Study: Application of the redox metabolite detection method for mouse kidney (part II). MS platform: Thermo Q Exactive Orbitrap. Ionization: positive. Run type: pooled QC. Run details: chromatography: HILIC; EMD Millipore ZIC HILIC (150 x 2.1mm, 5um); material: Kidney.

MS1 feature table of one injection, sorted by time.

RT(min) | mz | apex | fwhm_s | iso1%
9.26 | 395.069 | 1.1e5 | 6 | -
9.26 | 110.071 | 6.7e4 | 41 | -
9.28 | 101.071 | 4.1e5 | 16 | -
9.28 | 146.980 | 4.1e5 | 166 | -
9.28 | 131.047 | 1.7e5 | 12 | -
9.28 | 336.119 | 1.6e5 | 13 | -
9.28 | 531.075 | 1.5e5 | 9 | -
9.28 | 311.163 | 1.5e5 | 39 | -
9.28 | 73.902 | 1.4e5 | 9 | -
9.28 | 604.572 | 1.3e5 | 7 | -
9.28 | 537.041 | 1.2e5 | 12 | -
9.28 | 403.232 | 1.1e5 | 68 | -
9.28 | 226.180 | 1.0e5 | 40 | -
9.28 | 724.082 | 9.9e4 | 9 | -
9.28 | 106.086 | 8.3e4 | 9 | -
9.28 | 178.122 | 8.1e4 | 70 | -
9.31 | 345.078 | 3.3e5 | 15 | -
9.31 | 190.071 | 3.2e5 | 13 | -
9.31 | 428.036 | 2.4e5 | 12 | -
9.31 | 384.548 | 1.5e5 | 9 | -
9.31 | 737.613 | 1.1e5 | 6 | 101
9.31 | 214.180 | 1.1e5 | 37 | -
9.31 | 172.097 | 8.8e4 | 25 | -
9.31 | 478.107 | 7.2e4 | 12 | -
9.31 | 427.050 | 7.1e4 | 7 | -
9.31 | 89.060 | 6.6e4 | 40 | -
9.31 | 226.097 | 5.6e4 | 19 | -
9.33 | 811.112 | 3.4e5 | 10 | -
9.33 | 147.085 | 1.9e5 | 12 | -
9.33 | 209.077 | 1.6e5 | 19 | -
9.33 | 149.083 | 1.3e5 | 9 | -
9.33 | 748.606 | 1.2e5 | 4 | -
9.33 | 252.159 | 1.2e5 | 28 | -
9.33 | 207.159 | 1.1e5 | 105 | -
9.33 | 335.091 | 1.1e5 | 16 | -
9.33 | 768.089 | 8.3e4 | 9 | -
9.33 | 141.138 | 7.8e4 | 25 | -
9.33 | 232.118 | 7.8e4 | 65 | -
9.33 | 87.055 | 7.8e4 | 10 | -
9.33 | 225.054 | 7.2e4 | 7 | -
9.33 | 172.060 | 6.9e4 | 7 | -
9.33 | 120.089 | 5.3e4 | 13 | -
9.36 | 169.986 | 4.2e5 | 16 | -
9.36 | 228.196 | 3.3e5 | 452 | -
9.36 | 342.140 | 3.2e5 | 12 | -
9.36 | 277.139 | 2.2e5 | 10 | -
9.36 | 173.092 | 1.6e5 | 15 | -
9.36 | 291.155 | 1.5e5 | 15 | -
9.36 | 833.095 | 1.4e5 | 6 | -
9.36 | 276.155 | 1.2e5 | 10 | -
9.36 | 177.123 | 1.1e5 | 13 | -
9.36 | 235.128 | 9.9e4 | 9 | -
9.36 | 301.114 | 9.8e4 | 7 | -
9.36 | 115.964 | 9.0e4 | 30 | -
9.36 | 295.000 | 7.8e4 | 7 | -
9.36 | 675.106 | 7.5e4 | 7 | -
9.36 | 82.014 | 7.2e4 | 79 | -
9.36 | 131.118 | 6.7e4 | 81 | -
9.36 | 127.087 | 6.7e4 | 12 | -
9.36 | 256.013 | 5.4e4 | 13 | -
9.38 | 272.171 | 1.7e5 | 13 | -
9.38 | 225.123 | 1.3e5 | 15 | -
9.38 | 267.097 | 1.2e5 | 12 | -
9.38 | 151.048 | 1.2e5 | 15 | -
9.38 | 708.080 | 1.1e5 | 12 | -
9.38 | 242.113 | 9.0e4 | 12 | -
9.38 | 191.040 | 8.6e4 | 9 | -
9.38 | 116.034 | 8.2e4 | 10 | -
9.38 | 212.053 | 7.3e4 | 9 | -
9.38 | 115.095 | 4.0e4 | 9 | -
9.41 | 230.113 | 3.7e5 | 15 | -
9.41 | 185.032 | 3.3e5 | 13 | -
9.41 | 237.108 | 3.0e5 | 18 | -
9.41 | 186.087 | 2.9e5 | 15 | -
9.41 | 255.095 | 2.0e5 | 13 | -
9.41 | 337.143 | 9.0e4 | 13 | -
9.41 | 271.069 | 8.0e4 | 9 | -
9.41 | 244.165 | 6.7e4 | 13 | -
9.41 | 374.063 | 6.4e4 | 24 | -
9.41 | 185.960 | 5.3e4 | 10 | -
9.41 | 277.179 | 4.0e4 | 9 | -
9.41 | 244.190 | 3.8e4 | 10 | -
9.43 | 326.108 | 2.4e5 | 16 | -
9.43 | 212.100 | 1.6e5 | 7 | -
9.43 | 157.080 | 1.4e5 | 31 | -
9.43 | 191.066 | 1.0e5 | 18 | -
9.43 | 252.078 | 7.2e4 | 12 | -
9.43 | 74.098 | 5.9e4 | 15 | -
9.43 | 266.088 | 5.9e4 | 18 | -
9.43 | 219.047 | 5.8e4 | 12 | -
9.43 | 406.132 | 5.8e4 | 6 | -
9.43 | 156.991 | 4.5e4 | 9 | -
9.43 | 382.123 | 4.5e4 | 7 | -
9.43 | 245.006 | 4.1e4 | 13 | -
9.43 | 117.959 | 3.9e4 | 6 | -
9.46 | 221.003 | 2.8e5 | 15 | -
9.46 | 147.168 | 1.4e5 | 39 | -
9.46 | 221.113 | 7.3e4 | 13 | -
9.46 | 228.074 | 6.4e4 | 10 | -
9.46 | 308.097 | 6.2e4 | 13 | -
9.46 | 162.929 | 5.8e4 | 6 | -
9.46 | 261.242 | 4.5e4 | 21 | -
9.48 | 365.105 | 3.8e5 | 16 | 15
9.48 | 214.032 | 3.6e5 | 12 | -
9.48 | 360.141 | 3.1e5 | 18 | -
9.48 | 269.113 | 2.9e5 | 15 | -
9.48 | 348.089 | 1.7e5 | 24 | -
9.48 | 381.079 | 7.2e4 | 13 | -
9.48 | 242.985 | 7.1e4 | 6 | -
9.48 | 382.076 | 6.8e4 | 10 | -
9.48 | 399.032 | 5.8e4 | 12 | -
9.48 | 177.148 | 5.6e4 | 12 | -
9.48 | 246.181 | 5.3e4 | 7 | -
9.48 | 230.140 | 4.8e4 | 12 | -
9.48 | 96.957 | 4.4e4 | 7 | -
9.48 | 160.120 | 4.4e4 | 15 | -
9.48 | 238.092 | 3.9e4 | 12 | -
9.51 | 249.108 | 1.6e5 | 30 | -
9.51 | 128.953 | 1.6e5 | 12 | -
9.51 | 291.095 | 1.1e5 | 13 | -
9.51 | 226.116 | 1.0e5 | 10 | -
9.51 | 230.006 | 1.0e5 | 12 | -
9.51 | 213.048 | 7.9e4 | 12 | -
9.51 | 290.087 | 6.9e4 | 13 | -
9.51 | 356.156 | 6.0e4 | 13 | -
9.53 | 118.086 | 4.6e5 | 6 | -
9.53 | 162.112 | 4.4e5 | 6 | -
9.53 | 377.050 | 1.5e5 | 19 | -
9.53 | 214.006 | 1.4e5 | 12 | -
9.53 | 268.051 | 6.0e4 | 12 | -
9.53 | 340.268 | 5.9e4 | 25 | -
9.53 | 74.099 | 4.0e4 | 6 | -
9.56 | 263.123 | 2.6e5 | 25 | -
9.56 | 356.072 | 1.4e5 | 24 | -
9.56 | 261.121 | 6.4e4 | 18 | -
9.56 | 241.079 | 6.0e4 | 10 | -
9.56 | 101.060 | 5.2e4 | 10 | -
9.56 | 249.016 | 5.1e4 | 6 | -
9.56 | 132.102 | 3.9e4 | 15 | -
9.58 | 384.115 | 2.3e5 | 15 | -
9.58 | 249.095 | 2.1e5 | 13 | -
9.58 | 204.134 | 1.1e5 | 15 | -
9.58 | 168.044 | 1.0e5 | 15 | -
9.58 | 273.155 | 7.9e4 | 10 | -
9.58 | 372.151 | 6.0e4 | 16 | -
9.58 | 198.089 | 6.0e4 | 6 | -
9.58 | 213.159 | 5.1e4 | 18 | -
9.58 | 198.112 | 4.6e4 | 13 | -
9.58 | 287.221 | 3.9e4 | 7 | -
9.61 | 361.059 | 2.9e5 | 12 | -
9.61 | 391.284 | 2.3e5 | 309 | -
9.61 | 326.171 | 2.0e5 | 12 | -
9.61 | 87.044 | 1.6e5 | 18 | -
9.61 | 383.041 | 1.5e5 | 10 | -
9.61 | 228.097 | 1.1e5 | 12 | -
9.61 | 265.069 | 1.0e5 | 12 | -
9.61 | 285.105 | 9.2e4 | 16 | -
9.61 | 148.014 | 9.2e4 | 10 | -
9.61 | 428.079 | 8.5e4 | 18 | -
9.61 | 156.964 | 8.2e4 | 12 | -
9.61 | 297.144 | 7.1e4 | 13 | -
9.61 | 285.090 | 6.8e4 | 9 | -
9.61 | 260.074 | 5.9e4 | 12 | -
9.61 | 301.187 | 5.3e4 | 10 | -
9.63 | 250.051 | 4.5e5 | 18 | -
9.63 | 361.100 | 3.5e5 | 13 | -
9.63 | 175.071 | 2.9e5 | 13 | -
9.63 | 152.032 | 2.8e5 | 10 | -
9.63 | 72.081 | 1.9e5 | 33 | -
9.63 | 317.095 | 1.8e5 | 10 | -
9.63 | 148.108 | 1.7e5 | 15 | -
9.63 | 194.058 | 1.3e5 | 15 | -
9.63 | 304.016 | 1.0e5 | 9 | -
9.63 | 207.998 | 9.7e4 | 13 | -
9.63 | 289.175 | 8.7e4 | 15 | -
9.63 | 371.315 | 8.0e4 | 49 | -
9.63 | 113.060 | 6.0e4 | 49 | -
9.63 | 268.190 | 5.6e4 | 15 | -
9.63 | 532.384 | 5.3e4 | 12 | -
9.63 | 188.014 | 4.6e4 | 6 | -
9.63 | 145.986 | 4.5e4 | 12 | -
9.66 | 149.057 | 3.8e5 | 15 | -
9.66 | 194.084 | 3.6e5 | 53 | -
9.66 | 363.169 | 3.4e5 | 13 | -
9.66 | 439.142 | 2.8e5 | 13 | -
9.66 | 516.426 | 2.5e5 | 227 | -
9.66 | 355.042 | 2.5e5 | 12 | -
9.66 | 86.060 | 2.0e5 | 21 | -
9.66 | 371.042 | 2.0e5 | 30 | -
9.66 | 275.159 | 1.9e5 | 12 | -
9.66 | 314.182 | 1.9e5 | 12 | -
9.66 | 480.114 | 1.9e5 | 10 | -
9.66 | 339.077 | 1.7e5 | 13 | -
9.66 | 113.000 | 1.7e5 | 10 | -
9.66 | 339.065 | 1.7e5 | 12 | -
9.66 | 204.018 | 1.5e5 | 15 | -
9.66 | 407.269 | 1.5e5 | 127 | -
9.66 | 301.150 | 1.5e5 | 15 | -
9.66 | 464.373 | 1.4e5 | 123 | -
9.66 | 524.077 | 1.3e5 | 9 | -
9.66 | 502.095 | 1.3e5 | 12 | -
9.66 | 347.156 | 1.1e5 | 27 | -
9.66 | 471.104 | 9.2e4 | 9 | -
9.66 | 228.111 | 9.0e4 | 10 | -
9.66 | 570.123 | 8.0e4 | 9 | -
9.66 | 211.056 | 7.9e4 | 13 | -
9.66 | 77.043 | 7.8e4 | 13 | -
9.66 | 286.175 | 7.1e4 | 7 | -
9.66 | 315.158 | 6.6e4 | 7 | -
9.66 | 147.113 | 6.3e4 | 22 | -
9.66 | 445.052 | 6.3e4 | 6 | -
9.66 | 385.085 | 5.6e4 | 9 | -
9.66 | 370.004 | 5.5e4 | 7 | -
9.66 | 278.269 | 4.4e4 | 16 | -
9.68 | 288.105 | 3.1e5 | 12 | -
9.68 | 89.107 | 3.0e5 | 28 | -
9.68 | 288.118 | 2.1e5 | 18 | -
9.68 | 429.062 | 1.9e5 | 9 | -
9.68 | 317.083 | 1.8e5 | 12 | -
9.68 | 152.049 | 1.8e5 | 16 | -
9.68 | 266.123 | 1.5e5 | 13 | -
9.68 | 401.063 | 1.5e5 | 12 | -
9.68 | 393.039 | 1.3e5 | 12 | -
9.68 | 261.155 | 1.2e5 | 10 | -
9.68 | 342.018 | 1.1e5 | 7 | -
9.68 | 570.098 | 1.1e5 | 7 | -
9.68 | 734.568 | 9.7e4 | 24 | -
9.68 | 304.175 | 8.4e4 | 42 | -
9.68 | 338.182 | 8.1e4 | 15 | -
9.68 | 166.107 | 7.2e4 | 101 | -
9.68 | 131.047 | 7.2e4 | 7 | -
9.68 | 263.073 | 7.0e4 | 18 | -
9.68 | 409.183 | 6.1e4 | 16 | -
9.71 | 154.074 | 3.8e5 | 12 | -
9.71 | 371.057 | 3.6e5 | 15 | -
9.71 | 475.083 | 2.7e5 | 10 | -
9.71 | 131.034 | 1.7e5 | 16 | -
9.71 | 226.037 | 1.6e5 | 15 | -
9.71 | 125.071 | 1.6e5 | 161 | -
9.71 | 568.185 | 1.6e5 | 18 | -
9.71 | 407.080 | 1.4e5 | 12 | -
9.71 | 562.094 | 1.4e5 | 7 | -
9.71 | 447.347 | 1.1e5 | 296 | -
9.71 | 392.287 | 8.2e4 | 202 | -
9.71 | 592.105 | 7.4e4 | 9 | -
9.71 | 423.045 | 6.9e4 | 10 | -
9.71 | 548.142 | 6.4e4 | 12 | -
9.71 | 226.159 | 5.4e4 | 31 | -
9.71 | 317.149 | 5.1e4 | 22 | -
9.71 | 684.202 | 5.0e4 | 12 | -
9.73 | 102.128 | 2.3e5 | 108 | -
9.73 | 186.007 | 1.1e5 | 18 | -
9.73 | 497.064 | 9.4e4 | 12 | -
9.73 | 161.128 | 7.6e4 | 16 | -
9.73 | 167.107 | 6.4e4 | 25 | -
9.73 | 256.017 | 5.8e4 | 6 | -
9.73 | 120.089 | 5.7e4 | 12 | -
9.73 | 192.167 | 5.5e4 | 25 | -
9.75 | 353.108 | 3.0e5 | 9 | -
9.75 | 222.079 | 2.3e5 | 13 | -
9.75 | 333.116 | 1.6e5 | 10 | -
9.75 | 262.103 | 1.3e5 | 13 | -
9.75 | 130.061 | 1.2e5 | 13 | -
9.75 | 294.040 | 1.1e5 | 10 | -
9.75 | 427.151 | 1.1e5 | 13 | -
9.75 | 375.090 | 1.0e5 | 9 | -
9.75 | 461.086 | 9.9e4 | 7 | -
9.75 | 284.085 | 9.8e4 | 9 | -
9.75 | 409.154 | 7.9e4 | 15 | -
9.75 | 242.059 | 7.3e4 | 9 | -
9.75 | 260.124 | 5.7e4 | 7 | -
9.75 | 211.169 | 5.6e4 | 15 | -
9.78 | 113.107 | 4.3e5 | 115 | -
9.78 | 119.058 | 4.2e5 | 18 | -
9.78 | 320.036 | 1.7e5 | 16 | -
9.78 | 207.059 | 1.5e5 | 15 | -
9.78 | 742.107 | 1.4e5 | 9 | -
9.78 | 176.055 | 1.1e5 | 24 | -
9.78 | 346.197 | 1.1e5 | 18 | -
9.78 | 330.152 | 9.5e4 | 13 | -
9.78 | 238.099 | 9.4e4 | 122 | -
9.78 | 319.044 | 8.7e4 | 7 | -
9.78 | 139.050 | 8.4e4 | 255 | -
9.78 | 156.027 | 8.1e4 | 18 | -
9.78 | 380.241 | 6.6e4 | 47 | -
9.78 | 300.006 | 6.2e4 | 10 | -
9.80 | 101.035 | 2.7e5 | 18 | -
9.80 | 443.093 | 1.8e5 | 12 | -
9.80 | 284.032 | 1.7e5 | 15 | -
9.80 | 423.075 | 1.6e5 | 9 | -
9.80 | 86.096 | 1.2e5 | 15 | -
9.80 | 184.049 | 1.1e5 | 13 | -
9.80 | 775.134 | 9.8e4 | 7 | -
9.80 | 274.090 | 8.7e4 | 10 | -
9.80 | 341.028 | 6.9e4 | 10 | -
9.80 | 159.149 | 5.5e4 | 45 | -
9.80 | 797.116 | 5.4e4 | 6 | -
9.80 | 71.073 | 5.0e4 | 10 | -
9.83 | 263.049 | 2.5e5 | 15 | -
9.83 | 412.113 | 2.2e5 | 12 | -
9.83 | 395.161 | 2.2e5 | 12 | -
9.83 | 483.053 | 1.7e5 | 12 | -
9.83 | 198.085 | 1.6e5 | 20 | -
9.83 | 232.986 | 1.3e5 | 15 | -
9.83 | 339.108 | 1.0e5 | 7 | -
9.83 | 720.125 | 1.0e5 | 7 | -
9.83 | 214.082 | 1.0e5 | 13 | -
9.83 | 255.134 | 1.0e5 | 28 | -
9.83 | 144.138 | 9.5e4 | 117 | -
9.83 | 387.047 | 9.2e4 | 12 | -
9.83 | 549.033 | 9.1e4 | 10 | -
9.83 | 407.115 | 8.8e4 | 7 | -
9.83 | 432.040 | 7.8e4 | 9 | -
9.83 | 180.160 | 7.6e4 | 13 | -
9.83 | 140.126 | 7.2e4 | 73 | -
9.83 | 169.122 | 6.9e4 | 30 | -
9.83 | 213.159 | 6.9e4 | 51 | -
9.83 | 611.184 | 6.3e4 | 19 | -
9.83 | 141.138 | 5.3e4 | 29 | -
9.83 | 213.094 | 5.2e4 | 13 | -
9.83 | 105.954 | 4.0e4 | 15 | -
9.85 | 125.000 | 4.5e5 | 13 | -
9.85 | 285.119 | 3.4e5 | 12 | -
9.85 | 427.106 | 3.2e5 | 9 | -
9.85 | 178.009 | 2.7e5 | 18 | -
9.85 | 688.135 | 2.6e5 | 9 | -
9.85 | 582.061 | 2.6e5 | 15 | -
9.85 | 120.065 | 2.0e5 | 18 | -
9.85 | 187.001 | 1.8e5 | 18 | -
9.85 | 417.187 | 1.7e5 | 15 | -
9.85 | 156.042 | 1.1e5 | 13 | -
9.85 | 339.092 | 1.1e5 | 9 | -
9.85 | 448.363 | 1.1e5 | 42 | -
9.85 | 517.429 | 1.0e5 | 121 | -
9.85 | 116.071 | 1.0e5 | 52 | -
9.85 | 260.143 | 1.0e5 | 18 | -
9.85 | 415.044 | 9.6e4 | 28 | -
9.85 | 188.997 | 8.5e4 | 13 | -
9.85 | 139.055 | 8.2e4 | 13 | -
9.85 | 492.405 | 7.4e4 | 92 | -
9.85 | 160.181 | 5.9e4 | 7 | -
9.85 | 170.129 | 4.6e4 | 74 | -
9.88 | 298.096 | 3.9e5 | 16 | -
9.88 | 389.239 | 3.8e5 | 16 | 20
9.88 | 230.991 | 3.0e5 | 16 | -
9.88 | 116.107 | 2.1e5 | 24 | -
9.88 | 74.024 | 2.0e5 | 13 | -
9.88 | 144.065 | 2.0e5 | 18 | -
9.88 | 531.136 | 1.6e5 | 10 | -
9.88 | 306.075 | 1.4e5 | 18 | -
9.88 | 710.116 | 1.2e5 | 10 | -
9.88 | 252.107 | 1.1e5 | 24 | -
9.88 | 389.121 | 9.6e4 | 7 | -
9.88 | 214.059 | 8.6e4 | 12 | -
9.88 | 213.017 | 8.0e4 | 24 | -
9.88 | 211.200 | 7.0e4 | 19 | -
9.88 | 131.162 | 6.3e4 | 57 | -
9.88 | 226.097 | 6.3e4 | 18 | -
9.88 | 159.113 | 5.2e4 | 9 | -
9.88 | 164.092 | 4.8e4 | 13 | -
9.90 | 271.103 | 3.9e5 | 17 | -
9.90 | 184.086 | 2.4e5 | 13 | -
9.90 | 499.240 | 2.3e5 | 10 | -
9.90 | 361.074 | 1.4e5 | 13 | -
9.90 | 436.342 | 1.3e5 | 91 | -
9.90 | 410.058 | 1.2e5 | 10 | -
9.90 | 118.067 | 1.2e5 | 16 | -
9.90 | 323.002 | 9.2e4 | 7 | -
9.90 | 215.157 | 7.2e4 | 131 | -
9.90 | 470.029 | 6.7e4 | 7 | -
9.90 | 250.086 | 6.4e4 | 19 | -
9.90 | 305.029 | 6.4e4 | 7 | -
9.90 | 233.175 | 6.3e4 | 13 | -
9.90 | 127.075 | 6.1e4 | 12 | -
9.90 | 236.113 | 5.3e4 | 88 | -
9.93 | 306.058 | 4.5e5 | 11 | -
9.93 | 400.051 | 1.3e5 | 12 | -
9.93 | 345.106 | 1.2e5 | 13 | -
9.93 | 155.118 | 6.9e4 | 92 | -
9.93 | 344.005 | 6.5e4 | 6 | -
9.93 | 251.994 | 6.1e4 | 11 | -
9.93 | 399.235 | 6.0e4 | 18 | -
9.93 | 153.138 | 5.1e4 | 16 | -
9.93 | 185.153 | 4.3e4 | 12 | -
9.95 | 292.113 | 2.8e5 | 15 | -
9.95 | 190.047 | 1.5e5 | 13 | -
9.95 | 345.034 | 1.0e5 | 8 | -
9.95 | 215.114 | 9.2e4 | 14 | -
9.95 | 113.071 | 8.3e4 | 10 | -
9.95 | 302.063 | 8.3e4 | 16 | -
9.95 | 101.060 | 5.5e4 | 11 | -
9.95 | 232.959 | 5.1e4 | 6 | -
9.95 | 312.228 | 4.7e4 | 9 | -
9.95 | 353.170 | 4.4e4 | 10 | -
9.98 | 210.196 | 3.5e5 | 120 | -
9.98 | 328.125 | 1.7e5 | 15 | -
9.98 | 388.998 | 1.5e5 | 10 | -
9.98 | 250.999 | 1.5e5 | 22 | -
9.98 | 272.980 | 1.3e5 | 12 | -
9.98 | 315.130 | 1.1e5 | 10 | -
